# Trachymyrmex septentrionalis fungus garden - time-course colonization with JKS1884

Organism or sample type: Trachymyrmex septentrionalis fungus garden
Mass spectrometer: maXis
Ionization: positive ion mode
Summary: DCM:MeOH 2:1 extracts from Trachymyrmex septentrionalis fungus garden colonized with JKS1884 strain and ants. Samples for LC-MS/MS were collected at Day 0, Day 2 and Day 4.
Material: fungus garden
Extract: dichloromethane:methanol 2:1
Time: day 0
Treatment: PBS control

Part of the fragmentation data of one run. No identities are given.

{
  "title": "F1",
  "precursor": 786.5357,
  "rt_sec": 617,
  "peakList": [[124.0890,100],[125.0858,19],[495.2655,30],[496.2693,9],[551.3282,30],[552.3328,13],[607.3909,23],[608.3941,9],[663.4526,14],[664.4578,8]]
}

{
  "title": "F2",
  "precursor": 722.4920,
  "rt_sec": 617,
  "peakList": [[439.2019,9],[495.2648,50],[496.2667,16],[551.3260,43],[552.3304,14],[607.3911,29],[608.3951,10],[663.4531,13],[685.4348,100],[686.4393,7]]
}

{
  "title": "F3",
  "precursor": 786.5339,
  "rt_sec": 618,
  "peakList": [[124.0887,100],[125.0868,19],[495.2627,19],[496.2672,5],[551.3275,21],[552.3322,9],[607.3888,19],[608.3926,10],[663.4502,11],[664.4520,6]]
}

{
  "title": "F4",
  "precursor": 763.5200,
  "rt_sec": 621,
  "peakList": [[98.0723,11],[100.1151,13],[101.0742,100],[102.0743,11],[102.1309,24],[103.1338,11],[106.0710,5],[184.0744,9],[551.3266,8],[664.5002,6]]
}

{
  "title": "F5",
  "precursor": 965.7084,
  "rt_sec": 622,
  "peakList": [[525.3528,36],[685.4623,53],[725.4904,49],[726.4951,25],[749.4941,66],[750.4919,43],[819.5806,32],[837.5878,100],[838.5912,52],[877.6349,28]]
}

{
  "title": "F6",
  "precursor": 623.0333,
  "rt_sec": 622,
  "peakList": [[393.9727,13],[413.9804,17],[415.9757,14],[455.9885,25],[475.9953,28],[477.9890,28],[540.0056,89],[541.0195,10],[558.0300,11],[623.0342,100]]
}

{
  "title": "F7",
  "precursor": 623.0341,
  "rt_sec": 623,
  "peakList": [[290.9230,13],[331.9532,17],[413.9777,13],[455.9856,33],[475.9893,28],[477.9867,58],[540.0015,73],[558.0172,41],[621.4195,18],[623.0345,100]]
}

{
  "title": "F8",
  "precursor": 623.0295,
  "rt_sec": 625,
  "peakList": [[267.9400,13],[351.9549,24],[393.9663,27],[415.9686,26],[455.9839,29],[475.9937,36],[477.9917,46],[540.0065,100],[558.0132,38],[623.0311,93]]
}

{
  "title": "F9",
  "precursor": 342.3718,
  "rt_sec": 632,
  "peakList": [[184.2067,2],[240.2736,3],[254.2826,29],[255.2887,7],[272.2927,14],[282.3107,3],[310.3484,4],[340.3923,100],[342.3702,3]]
}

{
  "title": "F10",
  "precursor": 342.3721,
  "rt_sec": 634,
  "peakList": [[184.2103,2],[226.2591,2],[254.2822,22],[255.2903,6],[272.2943,19],[273.3015,3],[282.3164,5],[310.3443,4],[311.3535,3],[340.3918,100]]
}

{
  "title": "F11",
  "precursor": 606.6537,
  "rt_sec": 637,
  "peakList": [[210.1183,6],[215.2245,5],[285.3333,5],[297.1724,5],[310.3521,7],[331.0888,5],[352.3929,5],[604.5959,5],[604.6609,6],[606.6556,100]]
}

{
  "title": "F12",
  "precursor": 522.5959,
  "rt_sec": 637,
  "peakList": [[189.0267,6],[255.1063,6],[268.2995,9],[270.3187,9],[296.3304,21],[355.3992,6],[370.3583,8],[520.5362,8],[520.5834,21],[522.5952,100]]
}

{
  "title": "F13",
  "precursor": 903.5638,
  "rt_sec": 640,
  "peakList": [[460.2235,23],[492.2457,19],[519.2346,34],[520.2476,96],[521.2469,33],[575.2635,24],[606.2815,78],[607.2840,40],[886.5611,24],[903.5627,100]]
}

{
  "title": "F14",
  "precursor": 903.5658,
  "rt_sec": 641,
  "peakList": [[460.2226,30],[492.2522,37],[519.2344,27],[520.2422,100],[521.2437,41],[593.2710,19],[606.2808,90],[607.2816,31],[886.5518,27],[903.5695,92]]
}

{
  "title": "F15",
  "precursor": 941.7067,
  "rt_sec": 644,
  "peakList": [[335.2214,31],[683.4833,28],[701.4951,47],[713.4940,29],[741.5992,27],[765.5287,33],[835.6061,37],[853.6186,100],[854.6214,55],[941.7039,41]]
}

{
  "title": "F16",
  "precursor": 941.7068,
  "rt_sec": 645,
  "peakList": [[335.2141,50],[533.3763,38],[629.4747,29],[701.4899,46],[724.5209,57],[741.5383,64],[835.6144,38],[853.6180,100],[854.6225,41],[941.7085,32]]
}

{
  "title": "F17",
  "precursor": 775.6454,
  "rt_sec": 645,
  "peakList": [[164.0034,6],[184.0708,12],[197.0786,7],[241.1937,5],[261.1134,5],[367.2501,6],[507.4105,5],[771.5412,5],[773.6108,6],[775.6472,100]]
}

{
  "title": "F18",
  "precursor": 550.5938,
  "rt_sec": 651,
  "peakList": [[113.0278,13],[267.2695,22],[272.2946,12],[282.3149,14],[284.3313,17],[296.3268,56],[338.3817,11],[356.3892,47],[357.3989,13],[550.5865,100]]
}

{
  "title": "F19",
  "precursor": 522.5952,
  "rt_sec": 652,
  "peakList": [[109.1049,5],[124.1282,6],[190.0375,5],[218.0598,6],[268.2967,12],[270.3154,7],[282.3183,5],[296.3256,10],[520.5847,6],[522.5923,100]]
}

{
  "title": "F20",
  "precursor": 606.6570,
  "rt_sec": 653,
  "peakList": [[95.0903,7],[113.1010,9],[235.1227,6],[267.2756,13],[323.3259,13],[327.3692,7],[330.8369,6],[354.3896,8],[604.6351,9],[606.6584,100]]
}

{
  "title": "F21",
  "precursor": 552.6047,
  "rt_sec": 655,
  "peakList": [[267.2652,40],[273.3022,9],[284.3328,14],[296.3300,51],[298.3514,12],[300.3260,10],[356.3841,22],[534.5883,9],[550.6196,78],[552.6034,100]]
}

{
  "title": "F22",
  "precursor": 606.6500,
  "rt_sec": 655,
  "peakList": [[95.0877,8],[151.0728,6],[191.0729,6],[255.1230,7],[289.1100,6],[296.3253,6],[352.3857,8],[592.5938,6],[604.6523,8],[606.6505,100]]
}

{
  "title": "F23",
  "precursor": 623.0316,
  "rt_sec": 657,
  "peakList": [[393.9689,24],[413.9760,31],[415.9760,22],[455.9947,21],[457.9749,17],[475.9883,28],[477.9913,49],[540.0051,100],[558.0209,33],[623.0347,84]]
}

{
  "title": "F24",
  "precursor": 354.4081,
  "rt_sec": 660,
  "peakList": [[282.3138,3],[300.3249,31],[301.3282,3],[354.4082,100]]
}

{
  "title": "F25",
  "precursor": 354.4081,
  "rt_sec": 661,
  "peakList": [[282.3109,2],[300.3248,31],[301.3286,3],[310.3485,1],[354.4079,100]]
}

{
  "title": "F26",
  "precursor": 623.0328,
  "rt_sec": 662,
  "peakList": [[290.9220,15],[393.9704,15],[395.9656,14],[413.9691,15],[415.9734,16],[475.9909,32],[477.9839,26],[540.0070,100],[558.0145,34],[623.0352,97]]
}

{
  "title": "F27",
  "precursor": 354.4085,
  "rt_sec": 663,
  "peakList": [[282.3138,3],[283.3162,1],[300.3254,24],[301.3284,4],[310.3500,1],[354.4080,100]]
}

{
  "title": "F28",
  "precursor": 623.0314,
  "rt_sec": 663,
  "peakList": [[351.9592,12],[413.9737,17],[415.9751,15],[455.9839,21],[475.9932,17],[477.9865,30],[540.0001,65],[558.0172,33],[604.6260,10],[623.0325,100]]
}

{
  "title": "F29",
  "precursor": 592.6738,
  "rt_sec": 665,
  "peakList": [[120.0017,1],[266.1842,1],[284.3319,2],[298.3202,1],[311.3324,1],[329.1700,1],[340.3932,2],[477.2816,1],[590.6664,4],[592.6729,100]]
}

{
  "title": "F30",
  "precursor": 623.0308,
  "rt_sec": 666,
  "peakList": [[269.9409,26],[331.9585,24],[352.9457,24],[415.9728,23],[457.9826,24],[475.9926,43],[477.9864,61],[539.9994,100],[558.0124,78],[623.0353,89]]
}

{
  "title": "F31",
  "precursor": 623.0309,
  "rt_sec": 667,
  "peakList": [[393.9687,14],[415.9807,14],[455.9894,22],[475.9938,16],[477.9875,34],[540.0042,82],[541.0074,13],[558.0152,16],[621.4169,15],[623.0341,100]]
}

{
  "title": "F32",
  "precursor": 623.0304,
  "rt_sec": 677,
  "peakList": [[247.9304,12],[331.9460,12],[351.9614,11],[393.9693,27],[415.9601,11],[477.9844,32],[540.0096,100],[541.0122,13],[558.0200,17],[623.0350,76]]
}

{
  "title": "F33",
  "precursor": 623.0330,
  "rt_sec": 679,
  "peakList": [[393.9728,20],[413.9782,15],[415.9761,16],[475.9946,18],[477.9932,21],[540.0053,100],[541.0105,12],[558.0144,29],[621.4213,13],[623.0363,68]]
}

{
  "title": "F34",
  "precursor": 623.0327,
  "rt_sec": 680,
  "peakList": [[289.9519,13],[393.9688,19],[455.9889,22],[475.9933,22],[477.9875,25],[540.0063,100],[541.0062,13],[558.0129,31],[621.4175,13],[623.0305,59]]
}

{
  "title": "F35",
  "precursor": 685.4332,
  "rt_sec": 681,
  "peakList": [[158.0259,5],[275.0819,5],[339.3334,6],[457.2492,6],[561.4052,5],[647.3970,7],[647.5389,6],[685.4316,100]]
}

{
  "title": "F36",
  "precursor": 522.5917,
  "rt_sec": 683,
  "peakList": [[227.1316,5],[269.3039,7],[270.3161,6],[284.3239,5],[296.3318,8],[299.3458,4],[300.3290,6],[506.5731,6],[520.5815,9],[522.5958,100]]
}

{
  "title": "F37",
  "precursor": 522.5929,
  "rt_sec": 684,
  "peakList": [[239.2331,7],[268.2979,12],[270.3130,13],[284.3333,8],[296.3228,6],[464.3391,6],[507.3934,6],[520.2543,6],[520.5912,12],[522.5955,100]]
}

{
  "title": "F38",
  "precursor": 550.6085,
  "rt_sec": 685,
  "peakList": [[144.1726,30],[267.2620,91],[284.3296,56],[296.3333,100],[297.3425,51],[298.3381,27],[338.3665,25],[356.3882,63],[548.5626,28],[548.6014,26]]
}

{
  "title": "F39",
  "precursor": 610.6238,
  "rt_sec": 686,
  "peakList": [[281.2946,26],[282.2791,100],[283.2839,29],[299.3058,26],[309.3289,29],[310.3105,99],[311.3159,35],[327.3326,37],[607.6616,20],[608.6656,43]]
}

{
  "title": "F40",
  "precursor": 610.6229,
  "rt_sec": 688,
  "peakList": [[281.2949,35],[282.2778,100],[283.2825,25],[299.3055,48],[300.3073,22],[310.3088,95],[327.3333,26],[565.5731,19],[607.6672,16],[608.6697,59]]
}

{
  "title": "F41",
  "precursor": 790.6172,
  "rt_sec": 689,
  "peakList": [[176.0319,6],[308.2878,3],[395.2373,3],[420.2686,35],[421.2703,12],[722.6277,100],[723.6272,38],[724.5672,4],[724.6376,11],[790.6261,4]]
}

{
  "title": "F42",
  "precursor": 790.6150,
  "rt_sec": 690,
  "peakList": [[120.9915,3],[189.1654,2],[420.2182,2],[420.2706,26],[421.2696,5],[722.6285,100],[723.6349,38],[724.6311,13],[725.6359,3]]
}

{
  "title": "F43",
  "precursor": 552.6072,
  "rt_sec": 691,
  "peakList": [[170.1962,7],[226.2602,8],[267.2697,15],[284.3265,10],[296.3307,32],[297.3373,7],[356.3900,23],[357.3789,12],[550.6231,100],[552.6035,67]]
}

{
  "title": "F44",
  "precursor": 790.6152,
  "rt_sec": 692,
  "peakList": [[120.9930,5],[146.0176,2],[420.2670,16],[421.2722,6],[722.6243,100],[723.6272,40],[724.6376,11]]
}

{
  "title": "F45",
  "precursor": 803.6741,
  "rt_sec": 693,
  "peakList": [[97.0692,3],[109.1028,2],[115.9664,2],[242.0177,2],[335.9760,2],[471.2373,3],[549.3266,2],[722.6249,3],[723.6190,3],[803.6713,100]]
}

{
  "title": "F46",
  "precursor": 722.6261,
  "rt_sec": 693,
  "peakList": [[141.0453,6],[278.1241,5],[314.3031,6],[340.2754,8],[380.2684,6],[398.2925,8],[685.3217,6],[685.4393,21],[720.5349,8],[722.6224,100]]
}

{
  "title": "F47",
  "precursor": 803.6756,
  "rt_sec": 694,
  "peakList": [[169.0393,1],[248.0420,1],[252.0110,1],[335.1763,2],[356.1935,1],[471.3522,1],[485.3577,1],[722.6332,1],[801.6202,1],[803.6738,100]]
}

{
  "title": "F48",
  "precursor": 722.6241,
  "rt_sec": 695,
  "peakList": [[425.1345,6],[495.2740,9],[533.2392,7],[587.5482,6],[657.4711,7],[685.4451,23],[686.4479,10],[719.5131,8],[720.5942,8],[722.6248,100]]
}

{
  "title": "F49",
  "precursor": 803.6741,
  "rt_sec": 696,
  "peakList": [[133.9798,1],[171.0486,2],[201.0802,2],[209.0474,1],[347.1452,2],[367.1679,2],[391.1958,2],[719.4868,2],[722.6342,2],[803.6722,100]]
}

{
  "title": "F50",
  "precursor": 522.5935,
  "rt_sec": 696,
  "peakList": [[239.2472,8],[267.2699,11],[268.3056,7],[294.1415,5],[296.3291,16],[298.3163,6],[304.9706,7],[356.3354,6],[520.5809,6],[522.5935,100]]
}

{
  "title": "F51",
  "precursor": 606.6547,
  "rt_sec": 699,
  "peakList": [[118.9719,8],[123.0408,6],[268.2675,8],[296.3310,7],[298.3221,6],[310.3040,10],[341.3243,6],[409.1947,6],[604.6514,10],[606.6560,100]]
}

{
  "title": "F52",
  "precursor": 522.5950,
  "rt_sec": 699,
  "peakList": [[118.9699,4],[177.0802,4],[189.0874,3],[268.2983,15],[270.3158,6],[280.2939,4],[284.3304,4],[296.3249,14],[520.5867,6],[522.5915,100]]
}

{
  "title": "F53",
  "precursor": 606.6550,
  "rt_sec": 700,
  "peakList": [[164.9266,11],[181.9760,5],[184.2068,6],[261.1507,6],[263.1576,5],[282.2794,7],[284.3256,5],[352.3918,9],[603.4338,6],[606.6530,100]]
}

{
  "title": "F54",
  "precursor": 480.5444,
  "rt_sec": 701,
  "peakList": [[118.1235,12],[140.9795,15],[184.2021,12],[194.0918,12],[256.2971,12],[282.3150,11],[300.3254,18],[328.3600,100],[356.3878,91],[357.3891,26]]
}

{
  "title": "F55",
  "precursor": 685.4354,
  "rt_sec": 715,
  "peakList": [[193.0615,5],[197.0768,6],[213.0494,5],[345.2281,6],[377.2012,5],[446.2483,6],[502.9783,5],[569.4061,5],[619.5294,12],[685.4379,100]]
}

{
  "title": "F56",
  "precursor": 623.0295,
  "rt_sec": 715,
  "peakList": [[289.9351,22],[371.9678,17],[393.9676,39],[455.9824,24],[476.0007,23],[477.9853,28],[540.0017,100],[558.0090,36],[621.4160,15],[623.0321,75]]
}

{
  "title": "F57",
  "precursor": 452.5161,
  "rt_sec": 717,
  "peakList": [[209.0403,7],[284.3286,28],[285.3295,7],[300.3147,9],[328.3599,18],[335.1942,7],[366.4189,7],[450.2543,7],[450.5026,9],[452.5177,100]]
}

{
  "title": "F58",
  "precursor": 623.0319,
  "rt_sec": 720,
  "peakList": [[289.9405,19],[331.9596,22],[393.9716,20],[413.9756,14],[415.9739,14],[475.9811,25],[477.9848,48],[540.0043,93],[558.0117,31],[623.0254,100]]
}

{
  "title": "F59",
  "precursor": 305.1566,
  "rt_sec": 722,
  "peakList": [[174.1112,4],[249.1079,4],[282.9839,5],[303.1335,6],[305.1565,100]]
}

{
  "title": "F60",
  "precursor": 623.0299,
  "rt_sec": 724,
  "peakList": [[245.9399,12],[282.2752,12],[393.9648,23],[415.9632,17],[455.9853,22],[477.9887,46],[540.0065,100],[541.0146,13],[558.0139,39],[623.0308,65]]
}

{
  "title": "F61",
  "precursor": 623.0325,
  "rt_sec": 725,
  "peakList": [[393.9624,17],[415.9698,24],[455.9903,25],[475.9890,22],[477.9887,24],[540.0052,100],[541.0020,16],[558.0133,25],[621.4156,20],[623.0323,100]]
}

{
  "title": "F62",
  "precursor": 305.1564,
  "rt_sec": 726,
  "peakList": [[98.0645,3],[102.0955,2],[202.0812,2],[207.2323,2],[212.2360,3],[220.0622,2],[245.0632,2],[265.1216,2],[282.0443,2],[305.1574,100]]
}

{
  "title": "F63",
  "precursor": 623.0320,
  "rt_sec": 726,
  "peakList": [[351.9621,12],[393.9716,22],[413.9785,13],[415.9739,14],[455.9805,19],[475.9938,19],[477.9879,33],[540.0058,100],[558.0154,31],[623.0322,82]]
}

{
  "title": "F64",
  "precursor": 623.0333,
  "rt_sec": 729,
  "peakList": [[393.9680,20],[413.9744,14],[415.9692,15],[455.9867,21],[475.9902,19],[477.9895,35],[540.0054,95],[541.0123,11],[558.0169,25],[623.0327,100]]
}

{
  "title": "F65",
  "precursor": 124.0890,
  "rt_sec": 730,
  "peakList": [[107.0649,14],[120.0821,6],[122.1041,6],[124.0889,100]]
}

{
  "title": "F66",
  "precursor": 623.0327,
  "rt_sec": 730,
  "peakList": [[393.9687,23],[413.9753,15],[415.9708,13],[455.9879,16],[475.9930,24],[477.9899,48],[540.0057,100],[541.0076,15],[558.0167,35],[623.0333,95]]
}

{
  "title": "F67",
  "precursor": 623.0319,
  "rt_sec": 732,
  "peakList": [[331.9512,15],[393.9708,28],[413.9763,15],[415.9729,14],[455.9865,17],[475.9908,26],[477.9900,44],[540.0053,100],[558.0157,38],[623.0323,96]]
}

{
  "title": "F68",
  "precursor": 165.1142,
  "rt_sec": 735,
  "peakList": [[107.0631,38],[108.0695,11],[123.0840,15],[124.0898,100],[125.0826,18],[126.0821,8],[148.0903,33],[150.0622,8],[163.1026,13],[165.1167,11]]
}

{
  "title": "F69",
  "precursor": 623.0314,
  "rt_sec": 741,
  "peakList": [[331.9527,13],[393.9699,23],[413.9765,15],[415.9714,15],[455.9877,21],[475.9927,22],[477.9888,42],[540.0068,100],[558.0164,31],[623.0318,92]]
}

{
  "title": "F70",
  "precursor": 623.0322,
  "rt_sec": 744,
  "peakList": [[331.9537,10],[393.9694,19],[413.9748,13],[415.9731,15],[455.9861,19],[475.9934,21],[477.9872,37],[540.0057,96],[558.0156,32],[623.0316,100]]
}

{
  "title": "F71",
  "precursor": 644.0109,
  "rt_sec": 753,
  "peakList": [[230.8837,6],[248.8996,8],[266.9109,14],[274.9450,6],[282.8858,6],[403.2139,9],[599.9494,6],[602.0166,21],[622.0183,6],[644.0121,100]]
}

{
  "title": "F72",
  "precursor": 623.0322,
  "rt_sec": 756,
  "peakList": [[331.9525,11],[393.9696,22],[413.9762,16],[415.9715,14],[455.9870,20],[475.9921,23],[477.9888,37],[540.0060,100],[558.0170,33],[623.0317,94]]
}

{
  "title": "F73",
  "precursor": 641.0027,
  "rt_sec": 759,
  "peakList": [[262.9237,11],[266.9076,10],[318.7872,10],[336.7910,10],[409.3092,13],[440.7544,10],[543.7009,11],[602.0240,100],[622.0327,40],[623.0200,10]]
}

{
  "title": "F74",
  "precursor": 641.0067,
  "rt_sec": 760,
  "peakList": [[156.9866,7],[188.0370,7],[477.9940,8],[540.0043,11],[541.0096,8],[602.0214,100],[602.0848,7],[603.0397,15],[622.0294,14],[641.0020,9]]
}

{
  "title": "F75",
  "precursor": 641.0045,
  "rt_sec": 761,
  "peakList": [[262.9060,12],[266.9062,15],[327.0804,11],[531.7005,12],[540.0057,13],[582.0123,16],[602.0285,100],[603.0228,29],[622.0208,12],[641.0092,11]]
}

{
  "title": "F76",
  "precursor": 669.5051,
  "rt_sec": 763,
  "peakList": [[540.0100,8],[550.7646,3],[602.0192,17],[603.0172,4],[621.9117,3],[622.0321,100],[623.0356,26],[624.0274,3],[640.9921,5],[649.9943,3]]
}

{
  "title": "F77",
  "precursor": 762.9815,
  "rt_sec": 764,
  "peakList": [[602.0262,52],[676.9572,14],[677.9756,59],[678.9687,16],[693.9530,13],[695.9721,100],[721.9564,46],[722.9762,14],[737.9697,12],[739.9642,49]]
}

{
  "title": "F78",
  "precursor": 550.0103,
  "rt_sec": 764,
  "peakList": [[115.9625,40],[133.9733,100],[151.9807,59],[184.9549,13],[202.9585,20],[336.8132,14],[452.9816,14],[508.9785,20],[532.5258,12],[548.0505,13]]
}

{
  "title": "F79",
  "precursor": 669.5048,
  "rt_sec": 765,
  "peakList": [[477.9963,5],[540.0016,11],[558.0042,3],[602.0264,14],[622.0304,100],[622.9427,3],[623.0378,27],[624.0354,4],[641.0105,5],[641.5076,4]]
}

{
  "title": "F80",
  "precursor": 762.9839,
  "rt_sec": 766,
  "peakList": [[540.0080,42],[602.0203,52],[622.0292,20],[677.9628,100],[678.9625,17],[695.9727,99],[696.9782,18],[721.9606,45],[739.9622,60],[740.9701,17]]
}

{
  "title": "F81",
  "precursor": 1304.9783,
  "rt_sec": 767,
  "peakList": [[622.0316,44],[659.3225,7],[683.9520,23],[685.9333,8],[701.9661,100],[702.9487,11],[703.9609,39],[704.9537,9],[705.9861,7],[1304.9878,42]]
}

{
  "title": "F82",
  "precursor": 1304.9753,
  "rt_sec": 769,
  "peakList": [[582.0114,5],[622.0251,30],[683.9659,13],[685.9572,16],[701.9612,100],[702.9689,18],[703.8905,6],[703.9617,56],[704.9769,12],[705.9851,5]]
}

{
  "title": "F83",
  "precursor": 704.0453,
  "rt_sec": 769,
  "peakList": [[117.9579,7],[148.9768,7],[445.9036,7],[560.7534,7],[602.0225,24],[603.0400,7],[622.0181,17],[623.0394,7],[644.0129,100],[644.9782,6]]
}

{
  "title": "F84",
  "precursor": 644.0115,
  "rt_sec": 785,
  "peakList": [[212.9153,7],[248.9742,9],[254.9186,10],[455.9857,12],[518.0113,9],[540.0108,7],[542.0072,8],[602.0305,70],[603.0251,21],[644.0154,100]]
}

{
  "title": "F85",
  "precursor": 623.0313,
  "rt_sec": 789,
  "peakList": [[331.9530,12],[393.9694,24],[413.9763,15],[415.9714,14],[455.9861,20],[475.9941,25],[477.9884,39],[540.0054,100],[558.0158,33],[623.0321,97]]
}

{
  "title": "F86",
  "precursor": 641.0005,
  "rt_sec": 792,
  "peakList": [[266.9717,6],[460.9779,6],[537.9887,7],[539.9916,13],[582.0215,8],[583.0272,12],[602.0212,100],[603.0143,25],[637.9841,7],[640.9961,15]]
}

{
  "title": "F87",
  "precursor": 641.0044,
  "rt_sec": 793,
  "peakList": [[247.9195,6],[511.7360,6],[517.9946,5],[540.0037,13],[582.0316,6],[583.0266,5],[602.0184,100],[603.0200,12],[622.0428,7],[641.0057,11]]
}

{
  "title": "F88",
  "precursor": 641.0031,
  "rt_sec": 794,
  "peakList": [[393.9648,5],[517.9889,6],[520.0031,6],[540.0095,10],[541.9965,8],[602.0250,100],[603.0184,18],[622.0221,6],[622.0690,6],[640.9955,8]]
}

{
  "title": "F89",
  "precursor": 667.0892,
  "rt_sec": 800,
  "peakList": [[297.0567,2],[393.9700,3],[415.9716,3],[455.9826,4],[477.9847,8],[540.0099,13],[602.0245,7],[622.0311,100],[623.0340,20],[624.0332,5]]
}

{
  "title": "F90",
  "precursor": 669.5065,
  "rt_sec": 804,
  "peakList": [[239.0944,3],[272.9013,3],[478.2594,4],[540.0110,4],[582.0203,3],[602.0315,15],[622.0322,100],[623.0315,17],[624.0415,5],[648.9739,4]]
}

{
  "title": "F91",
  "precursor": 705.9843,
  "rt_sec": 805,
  "peakList": [[325.9474,5],[582.0066,9],[602.0196,61],[604.0396,7],[622.0273,16],[644.0123,100],[645.0170,13],[665.9689,6],[685.9821,10],[705.9865,57]]
}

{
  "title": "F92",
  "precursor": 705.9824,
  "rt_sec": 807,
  "peakList": [[518.0091,8],[602.0231,33],[603.0352,7],[604.0092,9],[622.0489,12],[639.9857,8],[644.0150,100],[645.0159,21],[685.9794,16],[705.9764,50]]
}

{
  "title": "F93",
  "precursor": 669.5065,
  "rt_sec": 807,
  "peakList": [[235.2638,3],[517.9942,3],[520.0031,3],[540.0052,7],[541.0100,4],[568.7053,3],[602.0173,12],[622.0279,100],[623.0292,12],[641.0041,3]]
}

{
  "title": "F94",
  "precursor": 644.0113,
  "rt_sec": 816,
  "peakList": [[332.9269,8],[374.0166,7],[455.9731,9],[518.0117,13],[540.0013,8],[582.0141,19],[602.0217,54],[603.0201,12],[622.0267,7],[644.0106,100]]
}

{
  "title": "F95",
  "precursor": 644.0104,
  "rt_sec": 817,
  "peakList": [[303.3780,6],[456.9958,7],[506.8750,7],[538.0110,10],[602.0230,78],[603.0297,11],[604.0303,12],[638.0017,12],[639.9770,11],[644.0117,100]]
}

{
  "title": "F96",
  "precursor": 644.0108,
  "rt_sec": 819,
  "peakList": [[477.9964,7],[518.0052,10],[562.0025,14],[582.0198,19],[602.0233,63],[603.0114,7],[603.3345,7],[637.9744,8],[639.9620,10],[644.0037,100]]
}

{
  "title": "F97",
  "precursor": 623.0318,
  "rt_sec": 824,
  "peakList": [[331.9525,13],[393.9688,22],[413.9759,15],[415.9716,14],[455.9851,19],[475.9925,24],[477.9881,37],[540.0051,100],[558.0160,34],[623.0309,86]]
}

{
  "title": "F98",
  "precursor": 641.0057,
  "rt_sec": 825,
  "peakList": [[331.0052,5],[455.9956,7],[457.9804,5],[501.1591,5],[518.0040,5],[540.0090,5],[602.0220,100],[603.0329,25],[611.9911,5],[623.0320,5]]
}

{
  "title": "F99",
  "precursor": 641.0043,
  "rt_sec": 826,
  "peakList": [[356.0791,5],[421.9199,5],[518.0150,9],[537.9990,7],[540.0102,6],[562.0152,6],[582.0204,10],[601.8933,6],[602.0235,100],[603.0262,13]]
}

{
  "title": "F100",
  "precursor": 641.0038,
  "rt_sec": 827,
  "peakList": [[227.0242,6],[372.9701,6],[373.9661,7],[456.0017,8],[457.9895,6],[477.9893,6],[541.0087,5],[582.0231,9],[602.0229,100],[603.0316,21]]
}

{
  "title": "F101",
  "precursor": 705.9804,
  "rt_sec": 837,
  "peakList": [[303.1185,7],[538.0186,7],[602.0253,60],[603.0239,7],[622.0318,10],[644.0099,100],[645.0006,12],[646.0081,6],[685.9861,10],[705.9794,42]]
}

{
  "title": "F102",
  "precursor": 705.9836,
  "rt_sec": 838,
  "peakList": [[333.9568,6],[537.9982,8],[562.0029,7],[602.0209,31],[622.0366,17],[644.0162,100],[645.0132,12],[659.9677,9],[685.9673,20],[705.9794,32]]
}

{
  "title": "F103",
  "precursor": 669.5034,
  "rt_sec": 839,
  "peakList": [[330.9887,5],[540.0021,13],[541.0005,5],[581.9767,5],[582.0179,7],[602.0265,21],[622.0327,100],[622.9221,5],[623.0254,22],[638.9785,6]]
}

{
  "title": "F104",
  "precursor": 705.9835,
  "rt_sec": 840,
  "peakList": [[189.9339,5],[392.0115,5],[406.9420,5],[582.0262,7],[602.0275,36],[622.0210,8],[622.0668,8],[644.0139,100],[645.0102,19],[705.9780,37]]
}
